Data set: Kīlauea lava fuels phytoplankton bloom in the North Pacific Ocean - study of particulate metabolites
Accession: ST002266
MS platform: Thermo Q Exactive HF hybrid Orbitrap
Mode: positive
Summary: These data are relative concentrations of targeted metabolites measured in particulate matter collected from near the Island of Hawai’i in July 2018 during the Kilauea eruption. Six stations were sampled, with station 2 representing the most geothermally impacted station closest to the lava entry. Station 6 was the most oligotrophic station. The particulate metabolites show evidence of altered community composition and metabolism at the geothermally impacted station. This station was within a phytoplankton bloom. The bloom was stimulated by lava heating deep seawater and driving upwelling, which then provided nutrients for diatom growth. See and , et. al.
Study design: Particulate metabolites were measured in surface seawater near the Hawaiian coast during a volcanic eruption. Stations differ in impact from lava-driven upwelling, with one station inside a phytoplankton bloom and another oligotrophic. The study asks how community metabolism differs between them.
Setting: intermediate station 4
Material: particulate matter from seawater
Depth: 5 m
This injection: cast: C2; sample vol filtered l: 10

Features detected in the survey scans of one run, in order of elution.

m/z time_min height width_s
110.5220 16.90 7.0e4 10
115.0593 16.97 4.9e4 26
115.0602 16.97 3.9e4 4
216.0957 17.09 3.8e4 42
179.0638 17.10 4.9e4 80
140.1435 17.10 4.7e4 40
187.1264 17.11 9.5e4 46
172.1525 17.11 7.7e4 21
216.0964 17.11 4.4e4 19
200.9622 17.15 1.1e5 155
110.5221 17.15 5.9e4 6
174.1278 17.15 5.3e4 254
158.1540 17.17 9.4e4 210
273.8558 17.17 5.7e4 157
104.1074 17.20 1.5e5 98
217.8943 17.24 9.3e4 167
115.0603 17.29 4.5e4 27
375.7783 17.29 4.3e4 73
110.5220 17.29 5.8e4 6
219.8914 17.30 4.2e4 131
115.0593 17.36 4.9e4 34
250.9879 17.39 7.1e4 173
110.5220 17.39 4.1e4 2
215.8972 17.43 8.1e4 158
110.5220 17.44 4.6e4 5
110.5220 17.51 4.1e4 7
315.8225 17.56 4.2e4 75
169.0886 17.57 3.9e4 52
317.8196 17.59 4.3e4 74
144.9958 17.59 4.3e4 7
173.0785 17.63 4.2e4 87
347.9612 17.66 4.4e4 100
110.5221 17.67 4.3e4 7
196.0069 17.69 1.1e5 181
281.9583 17.69 4.6e4 68
198.9652 17.69 1.5e5 132
718.0228 17.73 1.2e5 209
343.0058 17.73 6.9e4 168
162.9070 17.76 8.4e4 45
138.9066 17.76 7.7e4 53
345.0028 17.76 5.4e4 176
314.7794 17.76 4.5e4 145
196.8652 17.78 8.1e4 80
716.0258 17.78 1.0e5 198
720.0198 17.78 9.4e4 204
254.8238 17.79 4.5e4 56
203.9337 17.80 7.3e4 47
96.9223 17.80 6.0e4 57
121.9747 17.80 4.0e4 52
396.7158 17.82 5.6e4 25
110.5220 17.83 4.4e4 5
722.9783 17.83 7.4e4 117
425.2876 17.84 1.2e5 96
256.8208 17.84 5.8e4 82
727.9337 17.84 4.0e4 53
724.9754 17.85 5.8e4 106
144.9942 17.85 5.1e4 2
309.1310 17.85 4.0e4 81
221.8997 17.85 2.0e5 46
720.9812 17.86 6.4e4 118
306.8192 17.89 5.4e4 28
223.8967 17.90 6.6e4 37
414.7048 17.90 4.6e4 55
296.7904 17.90 1.0e5 51
298.7875 17.90 9.9e4 52
198.8622 17.92 8.1e4 101
173.0673 17.92 6.7e4 94
147.9773 17.92 6.6e4 290
140.9036 17.92 5.0e4 52
136.0217 17.93 1.6e5 39
107.9672 17.93 6.3e4 23
262.9263 17.93 5.3e4 36
105.9541 17.94 1.4e5 405
217.1047 17.94 6.5e4 88
190.9020 17.94 6.0e4 24
218.1572 17.94 4.9e4 89
200.1466 17.95 4.4e5 103
170.0965 17.95 2.2e5 153
145.9792 17.95 1.4e5 475
231.9286 17.95 7.6e4 21
225.1961 17.95 6.6e4 133
398.7130 17.95 5.2e4 25
110.5220 17.95 4.6e4 2
102.0554 17.98 1.3e5 2
145.0609 17.99 1.2e5 2
